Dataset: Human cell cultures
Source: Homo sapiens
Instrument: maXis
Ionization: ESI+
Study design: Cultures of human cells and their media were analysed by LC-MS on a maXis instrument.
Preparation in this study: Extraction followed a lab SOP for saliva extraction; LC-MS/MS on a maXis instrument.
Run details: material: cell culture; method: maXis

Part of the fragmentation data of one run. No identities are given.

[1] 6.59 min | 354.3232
184.0733 (999), 264.2714 (384), 354.3192 (296), 331.3118 (183), 99.0635 (176), 299.7816 (161), 148.0862 (144), 332.2984 (126), 160.0432 (124), 227.0197 (121), 313.3005 (119), 284.2920 (116), 123.0454 (114), 195.2068 (109), 218.8835 (104), 255.1556 (102), 250.9161 (99), 124.9955 (89)

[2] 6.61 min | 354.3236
184.0724 (999), 264.2679 (770), 331.3062 (678), 310.1683 (284), 83.0866 (266), 313.2896 (252), 291.9733 (229), 139.1435 (218), 157.1044 (216), 265.2778 (205), 224.0029 (195), 112.9664 (192), 111.0638 (187), 147.0878 (174), 156.9157 (174), 280.2711 (166), 279.1198 (155), 328.8355 (152)

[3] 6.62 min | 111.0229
100.0156 (999), 107.0181 (908), 91.0368 (509), 91.0145 (227), 106.0377 (173)

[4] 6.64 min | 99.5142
99.5157 (999), 83.9998 (567), 97.0103 (539), 90.5083 (467), 96.0143 (376), 90.5282 (368)

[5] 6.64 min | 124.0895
124.0877 (999), 123.0913 (236), 123.9544 (38)

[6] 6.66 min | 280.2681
263.2378 (999), 264.2441 (702), 196.1803 (624), 245.2283 (618), 181.9888 (593), 212.1961 (527), 97.0994 (503), 203.1801 (496), 181.1579 (490), 123.1126 (478), 175.1498 (436), 238.1205 (351), 107.0897 (345), 261.9171 (321), 139.1084 (242), 191.1582 (170), 130.9632 (145), 153.1565 (73)

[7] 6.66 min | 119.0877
119.0880 (999), 91.0587 (155)

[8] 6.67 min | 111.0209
88.0061 (999), 97.0082 (608), 106.0160 (347), 101.0132 (321), 100.0161 (287), 109.0172 (232), 93.0757 (170)

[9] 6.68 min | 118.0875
118.0887 (999), 76.9343 (117)

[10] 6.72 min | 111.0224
108.5184 (999), 99.5153 (646), 106.0156 (156)

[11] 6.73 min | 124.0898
124.0876 (999), 107.0614 (188)

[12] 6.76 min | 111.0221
98.0119 (999), 109.0173 (775), 108.9806 (170), 100.9829 (93)

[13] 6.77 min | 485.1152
485.1213 (999), 225.0829 (255), 474.2558 (193), 197.0379 (178), 356.2033 (178), 419.2702 (176), 345.8749 (173), 354.7744 (169), 219.1743 (164), 217.8842 (161), 283.0580 (147), 433.1490 (132), 357.0625 (123), 184.0688 (108), 375.0960 (108), 241.0116 (101), 483.3210 (101), 361.9543 (99)

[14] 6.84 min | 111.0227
108.5187 (999), 99.5129 (927), 100.5112 (476), 90.5102 (229), 109.5203 (209), 98.5116 (169), 98.0107 (157), 88.0048 (149), 97.0113 (95), 91.5051 (79), 100.4648 (75)

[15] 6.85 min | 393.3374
184.0747 (999), 249.1755 (419), 152.9368 (398), 247.0478 (398), 264.8444 (351), 287.2696 (318), 343.2215 (318), 275.8482 (296), 294.8067 (292), 200.0112 (275), 263.2540 (271), 262.2467 (262), 387.8193 (241), 263.1530 (233), 358.7161 (224), 239.1344 (207), 331.8337 (148), 370.8735 (55)

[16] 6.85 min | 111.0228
100.0136 (999), 109.0191 (909), 97.0108 (725), 106.0186 (721), 98.0071 (408), 91.0283 (400), 88.0013 (375), 91.0102 (353), 89.0040 (307), 107.0116 (270), 87.0798 (133), 101.0483 (126), 101.0173 (101), 111.0220 (83), 79.9928 (72), 109.1121 (61)

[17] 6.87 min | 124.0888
124.0850 (999), 105.9917 (116), 106.0412 (50)

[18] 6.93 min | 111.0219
88.0045 (999), 79.0184 (941), 86.9380 (701)

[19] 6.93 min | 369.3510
369.3484 (999), 203.1792 (475), 259.2475 (458), 93.0699 (379), 189.1646 (366), 124.0767 (354), 241.0027 (279), 214.8833 (270), 162.1317 (233), 261.9091 (233), 367.2992 (225), 190.9790 (212), 311.0868 (212), 328.1484 (200), 101.0586 (154), 276.1370 (50)

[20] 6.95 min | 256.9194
233.8994 (999), 203.1790 (403), 228.8957 (361), 116.9685 (346), 116.1004 (338), 156.9965 (334), 251.9145 (326), 127.1461 (323), 197.0996 (315), 174.8655 (238), 238.1466 (219), 215.8841 (204), 235.8993 (200), 256.9180 (165), 88.0728 (69)

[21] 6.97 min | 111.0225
88.0067 (999), 109.0238 (497), 101.9526 (431), 111.0210 (170), 100.0108 (57)

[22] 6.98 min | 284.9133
261.8929 (999), 95.0888 (595), 244.9791 (568), 228.8983 (541), 279.9030 (506), 243.8803 (444), 116.9735 (422), 200.8517 (346), 127.0807 (315), 213.8919 (315), 226.9643 (315), 220.8680 (289), 244.1252 (275), 253.9062 (275), 241.1423 (258)

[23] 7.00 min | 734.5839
184.0715 (999), 731.6062 (202), 185.0791 (173), 732.6204 (151), 732.5773 (121), 227.0435 (77), 181.0308 (77), 335.2196 (63), 407.8499 (62), 297.2985 (61), 594.7516 (59), 249.1775 (53), 469.0646 (52), 447.7459 (51), 496.3549 (51), 685.8813 (51), 478.8206 (51), 732.8591 (51)

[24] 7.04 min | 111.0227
99.5134 (999), 109.5163 (408), 108.5196 (214), 109.0175 (118), 106.0133 (115)

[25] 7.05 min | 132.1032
132.1058 (999), 86.0990 (568), 114.9561 (309), 97.9998 (179), 87.0974 (147), 127.9580 (145), 112.9128 (106)

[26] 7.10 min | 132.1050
132.1035 (999), 113.9664 (111), 86.8461 (41)

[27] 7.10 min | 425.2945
363.2363 (999), 146.0547 (935), 174.9984 (879), 252.9872 (757), 111.0357 (669), 86.0993 (645), 139.1146 (637), 382.9882 (613), 339.1635 (596), 185.0743 (588), 350.1998 (580), 239.0753 (572), 239.1146 (516), 204.9987 (484), 188.9994 (459), 344.1290 (411), 322.2173 (403), 111.0729 (347)

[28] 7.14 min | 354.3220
331.3046 (999), 313.2951 (645), 184.0747 (549), 354.3263 (520), 131.0915 (217), 349.8163 (205), 85.1027 (197), 258.2672 (195), 133.1012 (183), 99.0746 (180), 112.0781 (180), 114.0802 (173), 264.2734 (169), 309.2213 (164), 128.0964 (154), 202.8692 (137), 352.1376 (137), 130.1134 (120)

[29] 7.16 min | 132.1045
132.1018 (999), 86.0961 (292)

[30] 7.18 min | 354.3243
354.3215 (999), 331.2983 (561), 184.0755 (406), 313.2944 (385), 265.2743 (350), 349.3071 (298), 264.2691 (210), 211.1760 (187), 346.9381 (162), 185.0783 (143), 332.3100 (143), 254.7839 (127), 150.9840 (120), 351.8487 (117), 291.7879 (115), 93.0696 (109), 147.0866 (109), 97.0650 (106)

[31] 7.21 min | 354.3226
331.3045 (999), 184.0758 (658), 313.2907 (490), 349.3272 (313), 239.2309 (232), 314.2958 (211), 160.0410 (181), 330.8812 (164), 264.2839 (132), 247.0567 (126), 131.0888 (119), 221.2212 (119), 265.2775 (117), 332.3055 (102), 117.0699 (100), 333.8221 (98), 161.9447 (96), 244.9754 (79)

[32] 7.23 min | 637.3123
637.3031 (999), 581.2390 (385), 393.0842 (220), 337.0269 (168), 525.1979 (110), 227.0457 (72), 582.2405 (70), 366.1924 (65), 594.6154 (65), 305.1455 (62), 508.0853 (59), 527.1782 (56), 634.4536 (47), 526.1854 (45), 257.0514 (45), 338.0153 (44), 583.7103 (43), 239.0549 (41)

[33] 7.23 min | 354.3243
331.2984 (999), 264.2689 (731), 184.0703 (448), 81.0775 (401), 125.0083 (382), 121.0682 (320), 101.0502 (312), 332.3153 (279), 313.3008 (276), 78.0081 (257), 127.1000 (257), 197.1714 (246), 131.0037 (243), 295.2817 (220), 185.0776 (213), 337.3045 (202), 141.1081 (198), 333.3099 (198)

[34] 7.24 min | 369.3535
174.9915 (999), 129.0689 (831), 187.1467 (778), 98.1070 (654), 149.1298 (636), 109.1059 (610), 123.1157 (610), 313.8757 (610), 260.2425 (548), 251.0963 (522), 119.0867 (513), 289.0276 (398), 366.7745 (301), 191.1750 (194)

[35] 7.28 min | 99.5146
99.5121 (999), 90.5054 (297), 97.0095 (162), 88.0089 (68), 90.5492 (55)

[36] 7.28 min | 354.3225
331.3036 (999), 354.3276 (538), 184.0756 (457), 89.0532 (252), 115.9649 (249), 332.3219 (230), 313.2894 (220), 314.8052 (220), 264.2503 (217), 291.9819 (210), 137.0952 (203), 314.2983 (190), 147.0810 (186), 127.0966 (169), 308.9100 (110), 311.9713 (100), 330.8619 (44)

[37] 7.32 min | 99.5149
88.0055 (999), 98.0094 (536)

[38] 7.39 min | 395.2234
349.1897 (999), 367.1995 (755), 372.2054 (528), 331.1788 (350), 184.0767 (326), 354.1937 (309), 369.1873 (300), 373.2085 (283), 313.1741 (272), 187.0242 (257), 189.0108 (211), 159.0019 (185), 374.2004 (176), 352.1865 (165), 195.0723 (160), 333.1753 (158), 351.1762 (157), 262.2543 (149)

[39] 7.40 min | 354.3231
331.3072 (999), 265.2758 (335), 332.3026 (296), 313.2937 (242), 264.2693 (214), 95.0138 (181), 75.0996 (177), 270.1037 (173), 184.0694 (172), 313.9163 (170), 313.2106 (165), 141.1125 (149), 336.1578 (147), 231.8871 (144), 256.2695 (139), 262.2532 (131), 109.1018 (129), 93.0372 (128)

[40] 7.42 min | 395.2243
331.1772 (999), 367.1944 (885), 369.1852 (881), 209.0865 (734), 173.0102 (670), 332.1901 (649), 184.0783 (640), 189.0221 (624), 349.1984 (594), 315.1683 (565), 351.1897 (519), 176.9882 (514), 372.2279 (497), 354.1950 (485), 372.1939 (464), 373.1772 (464), 346.2232 (455), 285.2018 (426)

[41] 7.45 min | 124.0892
124.0878 (999), 124.0414 (28)

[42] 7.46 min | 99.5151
97.0132 (999), 88.0091 (944), 83.9995 (708), 97.9225 (677), 92.9482 (669), 76.9342 (543)

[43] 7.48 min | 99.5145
99.5140 (999), 98.0054 (360), 90.5082 (240), 97.0106 (214), 81.5946 (72)

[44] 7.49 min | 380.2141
357.1861 (999), 339.1866 (655), 359.1945 (589), 184.0764 (421), 189.0059 (392), 185.0099 (339), 236.1125 (321), 170.9987 (308), 337.1695 (263), 295.2749 (234), 140.9889 (231), 81.0734 (202), 217.0304 (202), 152.0987 (200), 333.1443 (197), 151.0969 (195), 213.0406 (195), 216.8673 (195)

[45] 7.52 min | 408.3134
184.0753 (999), 250.1776 (470), 262.2560 (279), 354.1973 (212), 81.0228 (155), 362.3174 (154), 264.2624 (148), 253.1629 (135), 240.1086 (134), 97.0991 (131), 138.0574 (126), 372.8230 (126), 180.1068 (123), 153.9965 (122), 181.0322 (116), 262.2873 (110), 220.1643 (107), 250.2205 (105)

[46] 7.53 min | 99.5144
88.0037 (999), 97.0108 (555), 98.0051 (257)

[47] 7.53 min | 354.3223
331.3011 (999), 184.0781 (399), 313.2881 (320), 184.8918 (218), 264.2768 (214), 103.0588 (197), 163.1252 (182), 330.2254 (182), 111.0416 (146), 313.1421 (136), 265.2797 (129), 338.3340 (127), 222.2201 (110), 96.0109 (87), 118.0677 (53), 185.0718 (42), 334.3839 (42)

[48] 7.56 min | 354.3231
331.3017 (999), 264.2728 (557), 99.0634 (275), 184.0745 (238), 332.3050 (228), 313.2968 (185), 181.1812 (179), 330.0266 (169), 125.0027 (164), 123.0792 (160), 101.0404 (156), 266.2724 (146), 327.0896 (144), 129.0697 (130), 145.0993 (129), 253.9064 (127), 279.0821 (111), 265.2770 (107)

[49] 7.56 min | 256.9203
233.8984 (999), 215.8909 (402), 185.1269 (303), 253.9143 (267), 238.1395 (215), 151.9809 (194), 216.8995 (194), 251.9125 (194), 236.7829 (144), 214.9780 (141), 99.0843 (112), 178.9141 (65)

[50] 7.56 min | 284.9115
279.9071 (999), 261.8991 (536), 220.9037 (405), 189.0068 (346), 279.8761 (339), 116.9735 (314), 127.1261 (303), 244.8778 (273), 171.1369 (270), 202.0929 (255), 243.8798 (248), 192.8752 (237), 263.8900 (215), 245.8752 (190), 256.9229 (160), 210.8818 (117), 215.8813 (40)

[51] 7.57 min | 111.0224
99.5134 (999), 108.5159 (484), 97.0091 (345)

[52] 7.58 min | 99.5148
99.5126 (999), 90.5068 (500), 97.0094 (424), 98.0089 (204)

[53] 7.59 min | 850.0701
184.0720 (999), 808.0146 (483), 675.9761 (210), 508.3563 (167), 621.9667 (139), 817.5880 (130), 308.9738 (121), 445.1331 (121), 689.0052 (121), 672.8777 (119), 429.0894 (118), 814.5850 (114), 848.5685 (112), 758.5826 (109), 730.7254 (102), 809.0015 (102), 846.6292 (98), 157.0074 (93)

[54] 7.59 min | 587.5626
470.7482 (999), 491.7271 (852), 344.2442 (831), 383.3285 (820), 218.9208 (789), 582.0903 (652), 289.0390 (642), 293.1418 (642), 275.9121 (631), 558.0002 (631), 255.0833 (600), 163.0075 (589), 293.9696 (547), 187.0153 (526), 185.0745 (505), 223.0992 (400), 470.0202 (284), 469.8326 (231)

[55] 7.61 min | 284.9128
261.8949 (999), 116.9749 (298), 220.8688 (285), 202.8655 (256), 230.8672 (217), 133.0620 (199), 266.1370 (159), 271.9146 (152), 184.8861 (146), 279.9070 (139), 184.0026 (133), 283.2580 (128), 261.0116 (123)

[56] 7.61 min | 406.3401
184.0719 (999), 264.2654 (797), 398.2472 (252), 147.0777 (241), 195.1180 (238), 262.2471 (238), 376.3029 (233), 336.1704 (216), 263.2540 (208), 289.0768 (178), 354.1904 (175), 347.3023 (153), 318.2220 (150), 322.9013 (140), 366.3674 (115), 383.0344 (96), 265.2670 (63), 270.9801 (47)

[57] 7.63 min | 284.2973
238.8835 (999), 215.8818 (930), 113.0652 (913), 126.9671 (853), 121.1010 (784), 262.9092 (749), 247.2474 (732), 243.8872 (689), 257.8924 (689), 159.1634 (680), 267.1252 (646), 233.8899 (629), 227.8949 (620), 169.1526 (585), 267.2727 (577), 211.8796 (465), 220.8683 (465), 230.8548 (465)

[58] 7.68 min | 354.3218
331.3058 (999), 354.3168 (802), 331.2631 (455), 314.3132 (449), 332.2981 (449), 349.3218 (439), 184.0666 (383), 264.2707 (354), 234.1511 (321), 265.2822 (282), 329.2898 (282), 313.2891 (262), 86.0990 (242), 200.1420 (220), 225.1937 (203), 219.1850 (200), 330.1607 (160), 101.0396 (157)

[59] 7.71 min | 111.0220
100.0142 (999), 97.0110 (563), 107.0145 (451), 109.0212 (404), 95.0262 (284), 106.0155 (148), 108.9417 (48)

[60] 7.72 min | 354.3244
184.0725 (999), 331.3023 (884), 185.0776 (438), 313.2935 (428), 265.2687 (248), 118.8700 (210), 81.0727 (190), 265.2887 (171), 251.2682 (150), 99.0613 (146), 167.1462 (146), 333.8220 (144), 97.0999 (142), 145.1057 (124), 315.3079 (124), 349.3091 (124), 243.1222 (122), 101.0451 (115)

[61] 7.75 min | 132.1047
132.1039 (999), 86.0959 (460), 89.2319 (38)

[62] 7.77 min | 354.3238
331.2997 (999), 184.0746 (983), 185.0728 (405), 147.0842 (356), 332.2966 (330), 256.2533 (293), 264.2628 (287), 187.0041 (276), 131.0946 (252), 78.0072 (248), 265.2779 (242), 86.0975 (231), 184.0278 (186), 135.0806 (180), 113.0787 (178), 349.3159 (168), 320.7514 (166), 123.1228 (160)

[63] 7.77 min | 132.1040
100.5123 (999), 108.5173 (804), 86.0946 (725), 99.5106 (291), 109.5163 (283), 112.7172 (58)

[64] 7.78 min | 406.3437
184.0766 (999), 262.2544 (436), 262.2720 (394), 337.1715 (383), 366.3362 (324), 264.2769 (313), 223.0713 (302), 163.0121 (295), 117.0677 (285), 124.0910 (267), 200.0400 (239), 141.0918 (232), 263.2443 (232), 346.1371 (225), 77.0066 (218), 357.1913 (211), 346.2382 (200), 213.8907 (193)

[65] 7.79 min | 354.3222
331.2987 (999), 264.2700 (574), 184.0706 (410), 313.2932 (185), 315.2967 (130), 121.0748 (123), 82.0625 (120), 145.1010 (111), 111.1192 (105), 115.0617 (102), 256.2599 (100), 332.2936 (96), 265.1368 (94), 313.1930 (90), 265.2141 (79), 269.9852 (79), 265.2739 (78), 185.0727 (75)

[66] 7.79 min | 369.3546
135.1137 (999), 202.1665 (999), 367.3228 (999), 257.2257 (872), 281.2899 (850), 201.1601 (840), 367.3508 (818), 159.1160 (733), 165.1700 (733), 126.1304 (702), 189.1733 (680), 344.9129 (659), 219.2177 (606), 285.0100 (595), 161.1284 (585), 303.8912 (585), 247.2386 (574), 352.3233 (563)

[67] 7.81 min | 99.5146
99.5156 (999), 90.5072 (565), 88.0048 (428), 98.0116 (366), 97.0129 (287)

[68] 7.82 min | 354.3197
354.3199 (999), 331.3037 (574), 184.0677 (349), 331.1550 (202), 313.2877 (191), 264.2655 (176), 247.1348 (154), 113.0769 (142), 239.0793 (140), 117.0822 (137), 135.0895 (134), 251.9177 (130), 225.2161 (128), 95.0868 (125), 331.3376 (125), 337.1859 (125), 115.9607 (120), 95.0164 (119)

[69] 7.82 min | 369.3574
369.3520 (999), 95.0898 (240), 243.2142 (179), 147.1178 (151), 261.2514 (133), 123.1149 (124), 367.3433 (120), 215.1836 (118), 135.1202 (113), 109.1071 (108), 221.0347 (108), 233.2223 (108), 209.1528 (105), 317.0780 (97), 351.2559 (97), 220.2145 (95), 261.1673 (95), 223.1116 (93)

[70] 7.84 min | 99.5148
99.5132 (999), 98.0077 (268)

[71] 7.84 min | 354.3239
354.3198 (999), 331.3046 (710), 184.0755 (667), 264.2671 (567), 256.2618 (247), 131.0913 (188), 313.2785 (160), 153.1574 (129), 79.0221 (112), 149.0934 (112), 305.8705 (110), 343.8012 (105), 261.2265 (102), 332.9246 (99), 314.2999 (95), 97.0476 (89), 332.3149 (83), 309.1565 (74)

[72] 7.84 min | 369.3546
184.0781 (999), 147.1180 (588), 109.1044 (577), 207.2090 (577), 285.2469 (510), 179.1707 (483), 189.0260 (472), 123.1176 (455), 350.1946 (455), 148.1171 (444), 114.9768 (439), 215.1797 (416), 208.9305 (405), 267.0009 (400), 203.1705 (377), 81.0694 (328), 259.2442 (328), 352.1189 (305)

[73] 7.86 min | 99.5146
99.5117 (999), 97.0111 (364), 91.5044 (324)

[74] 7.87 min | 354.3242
331.3040 (999), 184.0751 (921), 354.3203 (867), 265.2680 (434), 264.2735 (350), 151.9157 (184), 272.0145 (184), 280.2684 (184), 117.0753 (174), 332.3163 (172), 199.9996 (161), 185.0822 (157), 313.2892 (153), 333.2900 (153), 129.0725 (151), 342.8183 (145), 85.1039 (142), 349.3193 (140)
